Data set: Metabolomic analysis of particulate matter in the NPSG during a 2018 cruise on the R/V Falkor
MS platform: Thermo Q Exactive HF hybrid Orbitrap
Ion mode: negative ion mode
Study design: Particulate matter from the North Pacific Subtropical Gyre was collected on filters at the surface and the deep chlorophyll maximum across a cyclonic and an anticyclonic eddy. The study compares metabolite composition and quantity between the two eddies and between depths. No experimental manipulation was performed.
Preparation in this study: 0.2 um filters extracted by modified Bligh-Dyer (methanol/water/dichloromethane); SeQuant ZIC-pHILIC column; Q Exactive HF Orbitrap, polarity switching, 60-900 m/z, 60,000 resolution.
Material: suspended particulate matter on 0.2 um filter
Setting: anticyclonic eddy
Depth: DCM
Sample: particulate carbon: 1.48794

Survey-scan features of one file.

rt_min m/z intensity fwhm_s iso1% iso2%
3.82 154.946 1.4e5 77 - -
3.82 285.135 1.3e5 52 - -
3.84 249.098 1.2e5 47 - -
3.84 325.185 1.1e5 22 - -
3.84 157.086 1.0e5 9 - -
3.85 217.072 1.2e5 51 - -
3.85 82.953 7.7e4 7 - -
3.87 268.925 4.0e5 5 - -
3.87 145.983 4.0e5 5 - -
3.87 612.797 1.7e5 36 - -
3.87 243.087 1.3e5 25 - -
3.87 231.124 1.1e5 16 - -
3.87 124.001 1.0e5 10 - -
3.87 204.913 9.6e4 8 - -
3.87 449.240 8.5e4 5 - -
3.88 157.015 8.9e4 8 - -
3.90 389.182 1.0e5 20 - -
3.90 165.019 9.6e4 11 - -
3.91 64.000 1.3e5 7 - -
3.91 125.899 1.2e5 5 - -
3.91 214.153 8.1e4 7 - -
3.93 61.017 5.6e5 5 - -
3.93 162.066 1.9e5 11 - -
3.93 146.071 1.4e5 10 - -
3.93 247.119 1.3e5 24 - -
3.93 363.167 1.3e5 15 - -
3.94 100.039 1.1e5 18 - -
3.98 121.051 4.5e5 13 - -
3.98 99.019 1.7e5 11 - -
3.98 198.078 1.6e5 11 - -
3.98 134.071 1.3e5 10 - -
3.98 356.885 1.1e5 7 - -
3.98 185.118 1.0e5 14 - -
4.01 114.935 5.2e5 4 - -
4.01 60.869 4.8e5 7 - -
4.01 137.940 1.6e5 22 - -
4.01 299.150 1.3e5 14 - -
4.01 60.979 1.3e5 16 - -
4.02 163.062 3.5e5 11 - -
4.02 301.130 1.2e5 24 - -
4.02 93.000 9.5e4 10 - -
4.02 191.093 9.0e4 11 - -
4.02 166.061 7.9e4 8 - -
4.04 65.013 4.1e5 4 - -
4.04 82.040 4.0e5 10 - -
4.04 171.067 3.2e5 4 - -
4.04 131.035 2.9e5 11 - -
4.04 110.035 2.8e5 19 - -
4.04 118.040 2.5e5 5 - -
4.04 138.066 2.5e5 19 - -
4.04 66.009 2.1e5 7 - -
4.04 111.019 1.6e5 11 - -
4.04 125.035 1.4e5 18 - -
4.04 96.008 1.3e5 14 - -
4.04 96.987 1.1e5 11 - -
4.05 71.013 4.4e5 21 - -
4.05 169.086 1.1e5 25 - -
4.05 117.091 1.0e5 10 - -
4.05 125.060 9.8e4 23 - -
4.07 129.018 2.9e5 98 - -
4.07 229.144 1.6e5 17 - -
4.07 331.140 1.2e5 33 - -
4.07 117.055 1.1e5 5 - -
4.07 213.113 9.0e4 14 - -
4.08 178.080 1.2e5 15 - -
4.08 103.039 1.2e5 53 - -
4.08 215.165 1.2e5 18 - -
4.08 405.213 9.9e4 12 - -
4.10 180.093 2.1e5 17 - -
4.10 89.023 1.7e5 27 - -
4.10 214.080 1.1e5 9 - -
4.10 203.056 8.0e4 11 - -
4.11 68.013 5.5e5 16 - -
4.11 95.024 2.5e5 20 - -
4.11 122.035 2.0e5 18 - -
4.11 97.040 2.0e5 12 - -
4.11 227.331 1.9e5 18 - -
4.11 96.056 1.7e5 13 - -
4.11 74.024 1.6e5 10 - -
4.13 114.935 4.7e5 14 - -
4.13 227.092 1.7e5 20 - -
4.13 263.114 1.5e5 57 - -
4.13 287.114 1.3e5 71 - -
4.13 325.185 1.1e5 8 - -
4.14 261.098 9.8e4 17 - -
4.14 301.166 8.6e4 7 - -
4.16 61.027 2.7e5 21 - -
4.16 61.004 1.8e5 9 - -
4.17 278.133 1.4e5 52 - -
4.19 136.051 3.3e5 6 - -
4.19 277.166 1.1e5 11 - -
4.20 99.019 1.5e5 6 - -
4.20 239.140 1.0e5 6 - -
4.22 367.882 1.7e5 27 - -
4.22 119.034 1.6e5 62 - -
4.22 169.086 1.3e5 5 - -
4.22 612.796 1.1e5 8 - -
4.22 418.866 8.0e4 9 - -
4.24 157.015 1.0e5 9 - -
4.25 61.009 2.1e5 68 - -
